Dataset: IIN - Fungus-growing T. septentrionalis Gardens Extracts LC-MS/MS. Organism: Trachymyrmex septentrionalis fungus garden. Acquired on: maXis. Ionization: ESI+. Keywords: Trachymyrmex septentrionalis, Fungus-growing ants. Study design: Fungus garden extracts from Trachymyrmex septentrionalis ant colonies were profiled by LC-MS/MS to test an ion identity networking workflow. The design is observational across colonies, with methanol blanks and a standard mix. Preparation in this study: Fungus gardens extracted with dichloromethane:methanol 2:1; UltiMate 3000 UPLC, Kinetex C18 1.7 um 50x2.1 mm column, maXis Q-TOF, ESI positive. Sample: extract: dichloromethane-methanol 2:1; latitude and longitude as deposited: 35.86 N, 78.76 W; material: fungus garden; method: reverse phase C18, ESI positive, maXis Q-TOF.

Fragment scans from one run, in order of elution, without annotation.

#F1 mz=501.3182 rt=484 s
strong (>30%): 501.318
medium (5-30%): 392.215
weak (<5%): 122.101 161.136 177.166 191.175 199.067 248.966 463.359 499.292

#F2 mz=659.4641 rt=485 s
strong (>30%): 117.090 195.097 313.199 389.253 404.314 447.294 505.334 506.337 561.353 656.556

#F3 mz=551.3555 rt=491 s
strong (>30%): 167.072 185.081 491.330 551.347
medium (5-30%): 139.074 186.082 379.204 439.225 492.330 549.339

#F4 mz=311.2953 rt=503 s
strong (>30%): 121.101 135.116 139.120 168.995 170.155 228.232 231.127
medium (5-30%): 191.182 199.165

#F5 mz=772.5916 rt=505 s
strong (>30%): 184.076 300.291
medium (5-30%): 95.089 155.143 185.079 274.256 275.240 292.265 310.276 574.520

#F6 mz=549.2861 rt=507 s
strong (>30%): 549.284
medium (5-30%): 435.257 447.221 521.287
weak (<5%): 436.267 461.244 520.254 522.306 534.260 547.492

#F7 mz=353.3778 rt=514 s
strong (>30%): 270.279 271.279
medium (5-30%): 102.078 107.041 114.096 157.098 176.127 229.125 244.082 310.347

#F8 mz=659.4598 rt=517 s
strong (>30%): 657.429 659.459
medium (5-30%): 195.102 334.124 417.275 487.327 547.339 548.342 577.453 599.429

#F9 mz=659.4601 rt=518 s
strong (>30%): 659.461
medium (5-30%): 195.100 223.145 269.151 417.258 443.324 465.320 547.333 599.443 657.445

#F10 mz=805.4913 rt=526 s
strong (>30%): 415.175 416.175 471.240 527.299 528.296
medium (5-30%): 149.063 163.113 472.243 619.291 675.346

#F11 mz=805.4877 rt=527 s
strong (>30%): 163.111 184.075 415.175 416.183 471.235 527.299 563.231
medium (5-30%): 528.311 563.503 619.294

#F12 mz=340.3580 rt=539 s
strong (>30%): 102.094 107.085 117.111 125.097 185.108 199.183 242.252 256.261 296.213 296.322

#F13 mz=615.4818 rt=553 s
strong (>30%): 177.089 193.122 337.235
medium (5-30%): 169.050 178.094 195.064 241.068 309.203 325.242 469.352

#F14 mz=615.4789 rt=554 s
strong (>30%): 177.090 193.121
medium (5-30%): 169.049 173.081 178.090 195.065 223.064 241.070 309.212 337.236

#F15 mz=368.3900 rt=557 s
strong (>30%): 368.392
medium (5-30%): 130.160 256.263 257.266 284.296 312.330
weak (<5%): 135.121 203.098 294.317 366.360

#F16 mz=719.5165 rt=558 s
strong (>30%): 327.077 453.217 577.512 579.372 593.372 594.385 717.506 719.508
medium (5-30%): 454.213 580.357

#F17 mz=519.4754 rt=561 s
strong (>30%): 519.469
medium (5-30%): 105.068 109.095 137.139 195.144 237.146 240.110 313.021 347.177 517.383

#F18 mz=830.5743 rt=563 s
strong (>30%): 830.578
medium (5-30%): 156.136 306.172 334.174 352.179 576.409 658.434 718.449 771.547 828.553

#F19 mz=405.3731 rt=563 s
strong (>30%): 405.373
medium (5-30%): 95.083 111.081 139.076 167.110 173.153 195.138 237.187 265.214 308.261

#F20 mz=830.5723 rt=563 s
strong (>30%): 770.543 830.568
medium (5-30%): 121.102 151.083 249.134 290.176 335.180 515.925 771.551 828.154

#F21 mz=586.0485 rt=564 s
strong (>30%): 558.019
medium (5-30%): 123.115 145.102 183.103 275.202 393.975 455.986 475.997 541.013 586.056

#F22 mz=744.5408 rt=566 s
strong (>30%): 744.535
medium (5-30%): 208.204 264.265 308.150 572.394 603.532 632.403 684.528 741.494 742.510

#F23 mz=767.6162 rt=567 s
strong (>30%): 195.004 262.141 308.151
medium (5-30%): 181.050 209.153 216.137 306.126 395.170 720.532 721.532

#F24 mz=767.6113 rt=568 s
strong (>30%): 308.148
medium (5-30%): 135.119 234.151 253.127 277.106 295.118 309.148 593.374 719.521 720.519

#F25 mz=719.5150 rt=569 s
strong (>30%): 308.148 327.079 453.217 467.222 579.363 593.372 719.516
medium (5-30%): 174.135 262.142 290.137

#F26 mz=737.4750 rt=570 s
strong (>30%): 737.474
medium (5-30%): 95.080 109.103 263.244 308.147 575.419 599.494 600.496 735.453 735.546

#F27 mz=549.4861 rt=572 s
strong (>30%): 549.488
medium (5-30%): 149.056 181.124 191.106 211.071 213.042 489.243 513.427 522.403 547.501

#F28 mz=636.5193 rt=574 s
strong (>30%): 190.123 192.139 264.123
medium (5-30%): 150.092 163.112 209.118 218.120 236.129 265.130 282.132

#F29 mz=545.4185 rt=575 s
strong (>30%): 191.104 192.106
medium (5-30%): 121.093 178.095 191.138 211.091 224.130 267.123 469.361 542.466

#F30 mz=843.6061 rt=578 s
strong (>30%): 217.106 783.583 843.607
medium (5-30%): 124.086 125.081 335.239 671.452 761.611 784.579 841.593

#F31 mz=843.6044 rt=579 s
strong (>30%): 217.105 843.601
medium (5-30%): 171.120 226.052 242.199 379.215 731.507 761.608 783.592 841.609

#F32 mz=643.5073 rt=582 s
strong (>30%): 177.091 193.121 337.237
medium (5-30%): 178.094 265.177 338.238 353.271 365.199 497.383 498.379

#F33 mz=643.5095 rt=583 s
strong (>30%): 177.089 193.119 337.233
medium (5-30%): 178.090 194.126 265.177 338.240 365.192 497.381
weak (<5%): 209.151

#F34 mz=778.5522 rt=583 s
strong (>30%): 497.313 521.306 593.375 719.516 720.516 778.549
medium (5-30%): 148.120 453.213 741.496 776.561

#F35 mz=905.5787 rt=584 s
strong (>30%): 567.259 626.275 627.280 905.570
medium (5-30%): 568.275 628.286 629.282 901.604 902.092 902.606

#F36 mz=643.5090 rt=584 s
strong (>30%): 177.090 193.122 337.234 365.198 497.379
medium (5-30%): 109.105 178.098 265.174 338.238 498.391

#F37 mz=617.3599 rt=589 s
strong (>30%): 219.172
medium (5-30%): 220.181 282.236 333.110 333.240 334.116 336.087 336.121 577.198 615.490

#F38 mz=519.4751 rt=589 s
strong (>30%): 519.474
medium (5-30%): 139.981 161.092 173.081 217.109 250.062 260.907 308.149 355.237 450.430

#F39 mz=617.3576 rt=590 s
strong (>30%): 219.177 220.176
medium (5-30%): 225.111 321.249 333.134 352.132 477.269 540.012 569.292 615.500

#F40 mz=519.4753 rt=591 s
strong (>30%): 519.473
medium (5-30%): 157.017 203.174 257.002 273.113 320.088 336.160 497.952 517.139 517.356

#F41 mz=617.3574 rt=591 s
strong (>30%): 219.177 333.115 338.112 341.305 539.998
medium (5-30%): 289.123 318.082 323.250 334.144 461.258

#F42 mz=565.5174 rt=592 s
strong (>30%): 111.083 175.076 195.146 250.256 265.274 282.276 310.314 462.513 562.345 563.389

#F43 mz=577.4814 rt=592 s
strong (>30%): 577.487
medium (5-30%): 122.096 170.089 199.052 209.132 221.079 239.015 427.139 544.284 575.393

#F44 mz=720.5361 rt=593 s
strong (>30%): 608.411 720.541
medium (5-30%): 324.145 436.267 452.291 496.294 497.294 548.393 593.383 609.422

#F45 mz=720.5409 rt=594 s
strong (>30%): 496.300 608.413 609.422 720.540
medium (5-30%): 278.133 327.067 372.266 453.217 548.388 579.368

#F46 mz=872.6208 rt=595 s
strong (>30%): 872.621
medium (5-30%): 192.111 229.110 332.169 362.154 380.171 812.602 813.623 814.624 870.608

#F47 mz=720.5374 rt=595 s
strong (>30%): 496.295 608.418 720.543
medium (5-30%): 234.151 278.142 324.145 436.267 579.364 593.374 609.421

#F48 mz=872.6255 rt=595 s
strong (>30%): 872.616
medium (5-30%): 138.094 167.995 218.085 281.175 362.164 832.555 841.485 870.593 870.633

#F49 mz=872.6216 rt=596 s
strong (>30%): 872.617
medium (5-30%): 362.152 593.275 700.482 812.597 870.602
weak (<5%): 169.994 259.100 592.268 761.501

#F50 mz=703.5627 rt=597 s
strong (>30%): 137.069 563.502 703.559
medium (5-30%): 199.150 564.496 589.485 590.468 685.550 701.466 701.535

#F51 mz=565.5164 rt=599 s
strong (>30%): 565.518
medium (5-30%): 167.034 180.062 184.021 219.215 247.051 283.274 395.254 563.366 563.512

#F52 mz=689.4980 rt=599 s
strong (>30%): 577.372 689.499
medium (5-30%): 221.060 403.244 465.248 578.382 579.385 687.576
weak (<5%): 137.072 168.034

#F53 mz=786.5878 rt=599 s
strong (>30%): 786.590
medium (5-30%): 109.073 184.075 563.342 576.514 674.495 675.471 678.460 784.505 784.582

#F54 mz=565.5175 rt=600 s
strong (>30%): 565.517
medium (5-30%): 105.070 141.971 167.002 188.989 197.105 206.189 296.091 310.310 563.490

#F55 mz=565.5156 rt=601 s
strong (>30%): 565.523
medium (5-30%): 133.974 143.106 151.129 174.993 266.168 282.287 531.186 563.372 563.508

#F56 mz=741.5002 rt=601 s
strong (>30%): 599.504 739.492 741.504
medium (5-30%): 147.114 245.115 251.255 263.241 460.282 600.501 739.180

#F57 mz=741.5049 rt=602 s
strong (>30%): 739.487 741.499
medium (5-30%): 149.139 189.029 195.003 224.066 264.238 337.271 599.497 600.500

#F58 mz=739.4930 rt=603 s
strong (>30%): 739.489
medium (5-30%): 109.105 279.135 392.262 410.271 522.400 599.502 600.509 601.513 736.477

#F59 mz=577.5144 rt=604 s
strong (>30%): 297.165 577.513
medium (5-30%): 145.021 187.032 195.026 239.105 293.170 317.321 541.458 575.509

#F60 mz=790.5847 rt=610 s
strong (>30%): 790.579
medium (5-30%): 177.160 225.137 313.185 421.287 548.378 560.430 678.463 725.561 787.580

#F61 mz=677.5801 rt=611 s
strong (>30%): 115.087 116.073 349.289 385.309 403.309 677.578
medium (5-30%): 133.101 321.293 368.277 377.312

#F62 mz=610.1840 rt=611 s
strong (>30%): 221.085 239.094 355.073 357.067
medium (5-30%): 149.045 267.006 286.009 299.063 356.076 400.985

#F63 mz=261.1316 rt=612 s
strong (>30%): 261.134
medium (5-30%): 117.961 133.101 147.080 151.064 164.068 192.877 202.866 203.065 229.146

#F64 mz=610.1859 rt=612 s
strong (>30%): 221.090 239.096 281.053 285.013 299.059 344.978 355.071 356.074 357.072 419.001

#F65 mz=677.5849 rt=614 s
strong (>30%): 115.088 385.307 677.577
medium (5-30%): 116.072 322.260 349.286 367.302 395.329 403.311 663.561

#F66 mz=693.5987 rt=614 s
strong (>30%): 691.586 693.593
medium (5-30%): 165.127 241.140 264.214 377.320 395.335 575.506 691.477 691.516

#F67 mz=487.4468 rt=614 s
strong (>30%): 487.450
medium (5-30%): 115.967 148.001 188.973 189.018 203.035 225.092 247.300 269.112 444.992

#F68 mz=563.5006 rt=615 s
strong (>30%): 563.496
medium (5-30%): 98.984 161.979 339.000 363.232 470.338 534.395 560.509 561.279 561.348

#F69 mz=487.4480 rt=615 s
strong (>30%): 487.444
medium (5-30%): 98.963 171.004 176.005 233.064 261.264 319.804 334.233 395.229 457.178

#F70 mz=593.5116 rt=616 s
strong (>30%): 593.516
medium (5-30%): 139.077 147.118 149.139 217.111 299.015 409.228 429.946 503.195 591.534

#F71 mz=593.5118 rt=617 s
strong (>30%): 593.510
medium (5-30%): 115.077 147.120 155.034 165.119 249.113 259.128 283.174 411.345 591.514

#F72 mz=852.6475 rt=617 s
strong (>30%): 852.658
medium (5-30%): 135.119 396.356 413.264 416.338 420.252 784.484 797.287 811.325 849.678

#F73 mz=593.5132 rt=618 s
strong (>30%): 593.513
medium (5-30%): 95.086 115.073 165.129 309.256 423.123 527.389 537.282 591.441 591.490

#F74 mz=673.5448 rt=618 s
strong (>30%): 673.540
medium (5-30%): 137.129 176.998 249.142 269.128 373.277 378.306 395.307 507.269 670.525

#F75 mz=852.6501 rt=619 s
strong (>30%): 852.646
medium (5-30%): 131.032 300.061 372.662 381.281 402.196 546.742 648.516 681.559 682.572

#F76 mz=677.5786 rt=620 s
strong (>30%): 115.089 339.302 349.277 385.307 395.316 495.267 496.273 551.328 607.382 674.550

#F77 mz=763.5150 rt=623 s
strong (>30%): 101.070
medium (5-30%): 98.101 102.132 215.179 485.179 607.394 622.488 705.608 746.605 763.508

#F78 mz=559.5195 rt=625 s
strong (>30%): 225.044 253.029 289.109 397.203 489.237 507.383 515.199 517.419 537.374 557.449

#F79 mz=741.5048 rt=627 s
strong (>30%): 741.508
medium (5-30%): 126.106 155.062 167.085 195.006 359.015 599.490 599.531 615.400 739.507

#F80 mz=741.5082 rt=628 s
strong (>30%): 741.511
medium (5-30%): 146.004 147.063 195.012 506.051 571.468 587.458 599.511 661.961 738.838

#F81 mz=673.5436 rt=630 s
strong (>30%): 115.087 137.069 673.552
medium (5-30%): 156.997 265.198 392.263 561.437 575.495 631.423 656.533

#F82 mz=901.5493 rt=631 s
strong (>30%): 563.225 623.248 901.541
medium (5-30%): 149.132 579.428 609.279 622.234 625.271 661.299 787.953

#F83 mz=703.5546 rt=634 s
strong (>30%): 137.069 703.560
medium (5-30%): 138.073 407.295 589.474 590.496 685.536 686.541 700.603 701.557

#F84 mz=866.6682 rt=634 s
strong (>30%): 866.659
weak (<5%): 191.179 578.515 608.345 677.303 710.557 781.990 795.091 804.331 823.025

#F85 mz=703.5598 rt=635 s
strong (>30%): 137.068 589.488 703.557
medium (5-30%): 228.938 405.058 590.477 675.518 685.559 686.553 701.560

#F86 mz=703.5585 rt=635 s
strong (>30%): 137.069 703.557
medium (5-30%): 408.284 496.433 563.477 589.473 590.475 687.543 701.545 701.577

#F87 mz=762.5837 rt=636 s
strong (>30%): 762.582
medium (5-30%): 115.071 164.008 242.113 290.216 448.346 465.294 494.348 694.580 726.542

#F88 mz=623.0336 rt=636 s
strong (>30%): 477.999 540.010 623.034
medium (5-30%): 393.972 413.970 415.970 455.990 476.004 478.980 558.016

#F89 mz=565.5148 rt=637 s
strong (>30%): 565.518
medium (5-30%): 115.967 139.076 264.273 275.275 310.318 501.023 505.539 563.258 563.378

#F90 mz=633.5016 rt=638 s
strong (>30%): 565.515
medium (5-30%): 223.072 243.007 262.269 355.305 369.992 504.544 565.458 566.518 630.493

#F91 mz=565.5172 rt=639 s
strong (>30%): 565.509
medium (5-30%): 264.262 282.263 282.287 506.963 548.405 563.372
weak (<5%): 299.313 309.321 501.202

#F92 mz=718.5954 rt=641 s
strong (>30%): 718.599
medium (5-30%): 124.940 133.976 335.261 422.271 461.207 476.380 676.031 715.594 716.579

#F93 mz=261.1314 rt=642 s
strong (>30%): 261.131
medium (5-30%): 122.099 133.976 174.868 202.870 210.883 218.151 220.174 228.892 233.897

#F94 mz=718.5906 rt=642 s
strong (>30%): 718.591
medium (5-30%): 196.054 209.019 239.260 291.138 319.231 401.243 577.543 603.541 716.488

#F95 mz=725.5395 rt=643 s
strong (>30%): 685.435 725.541
medium (5-30%): 137.004 341.247 585.475 686.433 686.478 687.783 722.583 723.568

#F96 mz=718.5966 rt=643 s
strong (>30%): 718.586
medium (5-30%): 121.064 147.081 294.217 352.267 403.205 429.285 443.214 619.489 654.498

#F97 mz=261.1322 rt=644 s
strong (>30%): 261.135
medium (5-30%): 115.967 143.975 160.116 180.084 230.881 232.871 233.138 238.873

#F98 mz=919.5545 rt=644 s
strong (>30%): 311.111 591.261
medium (5-30%): 297.197 531.245 559.229 677.292 678.294 855.669 917.631 919.553

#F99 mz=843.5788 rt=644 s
strong (>30%): 841.616 843.577
medium (5-30%): 165.050 226.949 664.625 676.591 776.555 805.049 812.592 839.418

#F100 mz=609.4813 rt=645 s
strong (>30%): 301.206 353.243
medium (5-30%): 164.920 277.219 302.213 343.078 353.199 354.241 559.876 607.404
